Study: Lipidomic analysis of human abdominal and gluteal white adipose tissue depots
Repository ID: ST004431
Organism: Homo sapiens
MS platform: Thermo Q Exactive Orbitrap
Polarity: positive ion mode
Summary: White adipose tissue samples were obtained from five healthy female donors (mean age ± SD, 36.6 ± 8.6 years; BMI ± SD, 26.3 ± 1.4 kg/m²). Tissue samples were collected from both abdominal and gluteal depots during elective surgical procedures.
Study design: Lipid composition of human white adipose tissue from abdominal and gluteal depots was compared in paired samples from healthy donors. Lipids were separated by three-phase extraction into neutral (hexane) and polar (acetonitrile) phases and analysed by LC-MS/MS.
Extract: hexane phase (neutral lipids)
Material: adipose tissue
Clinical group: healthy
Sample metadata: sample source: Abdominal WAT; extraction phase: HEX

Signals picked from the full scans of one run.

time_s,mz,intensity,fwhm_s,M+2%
377,354.3008,2.2e5,13,-
377,751.6223,1.7e5,24,-
377,334.8762,1.0e5,465,-
377,454.4628,8.6e4,21,-
377,279.1806,7.6e4,32,-
380,565.4058,5.1e5,13,-
380,596.5107,3.7e5,54,-
380,801.5539,2.9e5,11,-
380,822.4832,2.0e5,13,-
380,364.3581,1.4e5,21,-
380,257.1000,1.1e5,185,-
380,552.3935,7.8e4,51,-
383,385.2464,3.5e5,8,-
383,294.2410,1.1e5,85,-
383,257.1373,6.1e4,32,-
385,552.4844,3.6e5,54,-
385,324.3267,1.6e5,51,-
385,659.2883,1.3e5,67,-
385,546.4375,1.2e5,70,-
385,656.5100,1.1e5,32,-
385,372.1668,8.2e4,192,-
385,554.4196,7.3e4,40,-
388,423.3266,3.4e5,11,-
388,551.3938,1.0e5,30,-
388,375.8447,7.7e4,291,-
391,450.3377,9.8e5,11,-
391,472.3195,6.1e5,8,-
391,322.2723,8.6e4,54,-
391,327.3457,8.0e4,43,-
391,716.5312,7.4e4,11,-
391,881.7597,7.2e4,37,-
391,301.9008,6.6e4,35,-
391,325.2012,6.6e4,99,-
391,726.6248,6.2e4,27,-
393,508.4583,3.5e5,54,-
393,307.8573,1.0e5,409,-
393,365.2782,1.0e5,53,-
393,259.1330,9.2e4,358,-
393,764.6412,8.0e4,269,-
393,411.1197,7.8e4,64,-
396,407.3141,8.1e4,40,-
396,399.3478,6.3e4,45,-
399,321.2410,6.5e4,48,-
399,519.4094,6.5e4,27,-
401,259.1546,3.7e5,521,-
401,411.1728,9.1e4,312,-
401,989.7650,8.0e4,13,-
401,344.2437,7.5e4,232,-
401,391.8298,7.3e4,131,-
401,342.3739,6.7e4,24,-
401,514.8779,5.9e4,22,-
404,266.1732,2.4e5,64,-
404,565.4064,1.3e5,11,-
404,454.8664,8.1e4,261,-
404,396.9078,8.0e4,93,-
404,579.9295,6.6e4,27,-
404,580.4174,6.5e4,37,-
407,338.3423,7.3e5,13,-
407,502.4113,4.1e5,48,-
407,460.3645,1.8e5,211,-
407,400.4158,1.3e5,27,-
407,272.2225,6.3e4,13,-
407,354.8951,6.3e4,43,-
409,478.3902,1.1e6,59,-
409,509.4619,1.1e5,46,-
409,561.3390,1.0e5,29,-
409,385.8736,1.0e5,371,-
409,371.3271,9.2e4,80,-
409,966.7981,9.0e4,40,-
409,279.1806,7.1e4,226,-
409,363.1724,5.4e4,24,-
412,327.2535,8.6e5,43,-
412,471.2883,3.5e5,29,-
412,269.1753,8.3e4,67,-
412,426.3949,8.0e4,21,-
412,304.8962,5.7e4,19,-
415,552.1981,1.1e6,32,28
415,509.3252,1.0e6,37,9
415,262.8884,7.0e4,189,-
415,905.8374,6.4e4,40,-
417,464.4320,3.3e5,51,-
417,326.3423,3.1e5,59,-
417,371.1019,1.3e5,35,-
417,499.0802,7.6e4,73,-
420,467.3144,1.4e5,29,-
420,612.1652,1.3e5,29,-
420,453.8624,7.7e4,261,-
420,376.2706,7.0e4,93,-
420,287.1492,6.4e4,32,-
423,776.2339,1.1e6,13,54
423,445.3324,2.0e5,29,-
423,518.3706,7.9e4,96,-
423,474.3437,7.3e4,256,-
423,422.8825,6.8e4,32,-
423,564.3608,6.5e4,16,-
423,821.7441,5.6e4,21,-
425,710.4922,4.5e5,11,-
425,687.4161,3.7e5,8,-
425,971.7534,1.6e5,37,-
425,964.7831,1.6e5,19,-
425,969.7387,1.2e5,21,-
425,636.5576,7.3e4,37,-
425,315.2536,7.2e4,216,-
425,504.3202,6.4e4,19,-
425,862.7511,6.3e4,16,-
425,371.2801,6.2e4,16,-
425,907.7792,6.0e4,16,-
428,568.4589,3.0e5,11,-
428,273.1854,7.8e4,261,-
428,325.2378,7.0e4,59,-
431,420.4057,3.9e5,43,-
431,403.3787,1.2e5,43,-
431,426.8425,8.7e4,286,-
433,510.3566,3.5e5,24,-
433,910.7154,1.1e5,16,-
433,469.3937,8.4e4,251,-
433,824.7684,6.1e4,24,-
436,319.2849,7.4e4,234,-
436,272.2224,6.6e4,48,-
436,460.2928,6.2e4,34,-
436,712.6087,5.5e4,21,-
439,492.3675,1.0e5,53,-
439,370.2957,1.0e5,294,-
439,332.2801,7.0e4,29,-
439,475.3099,6.8e4,24,-
439,499.0800,6.5e4,114,-
441,915.6698,1.3e6,19,20
441,537.3143,7.9e5,11,-
441,582.3720,6.5e5,11,-
441,366.3736,4.4e5,11,-
441,559.2956,3.5e5,11,-
441,859.6071,2.4e5,24,-
441,289.1803,1.6e5,40,-
441,469.2952,1.6e5,37,-
441,359.3527,1.5e5,45,-
441,536.4331,1.3e5,32,-
441,469.3023,1.3e5,34,-
441,447.3738,1.1e5,34,-
441,458.3488,7.6e4,218,-
441,267.2323,6.5e4,67,-
444,376.3791,1.6e5,40,-
444,931.6445,1.1e5,13,-
444,358.8546,9.6e4,387,-
444,304.8960,5.3e4,13,-
447,414.4314,3.1e5,24,-
447,317.8860,1.2e5,369,-
447,496.5100,7.7e4,45,-
447,750.6259,7.5e4,181,-
447,532.8827,6.9e4,40,-
447,342.2279,5.8e4,40,-
449,429.3736,1.4e6,13,-
449,448.3917,5.3e5,13,-
449,915.7071,3.6e5,8,-
449,275.2010,5.1e4,21,-
452,427.3791,3.4e5,13,-
452,431.3527,2.8e5,11,-
452,444.4059,2.0e5,16,-
452,472.4375,1.9e5,16,-
452,362.2908,8.5e4,280,-
452,561.3197,8.2e4,19,-
452,289.2743,7.5e4,218,-
455,556.3651,1.4e5,24,-
455,696.4761,1.2e5,11,-
455,492.4434,8.3e4,24,-
455,615.4882,6.7e4,21,-
455,747.5354,6.5e4,82,-
455,739.6288,6.0e4,53,-
457,915.6695,7.8e5,13,-
457,307.1908,4.4e5,13,-
457,649.4028,4.1e5,11,-
457,425.3636,4.0e5,37,-
457,340.3581,1.9e5,91,-
457,470.4211,1.6e5,48,-
457,447.3224,1.3e5,34,-
457,483.8434,6.9e4,160,-
457,513.4196,6.8e4,120,-
457,302.2330,6.8e4,32,-
460,929.6848,2.0e5,13,-
460,966.7977,9.7e4,11,-
460,322.1866,6.7e4,160,-
460,301.9009,6.6e4,173,-
463,506.4216,1.4e6,32,5
463,535.4006,2.6e5,13,-
463,281.2117,7.2e4,253,-
465,499.3195,7.6e5,29,-
465,372.0666,7.5e4,120,-
465,504.8609,7.3e4,13,-
465,463.3204,6.7e4,32,-
465,482.8557,5.0e4,24,-
468,660.4871,6.7e4,64,-
468,520.3338,6.4e4,144,-
468,363.3113,6.0e4,27,-
470,374.0637,6.8e4,45,-
473,540.4271,4.7e5,27,-
473,433.3658,3.3e5,11,-
473,428.4106,1.4e5,11,-
473,352.3579,1.3e5,29,-
473,514.8781,6.9e4,16,-
473,513.3895,6.7e4,56,-
473,545.3826,6.4e4,19,-
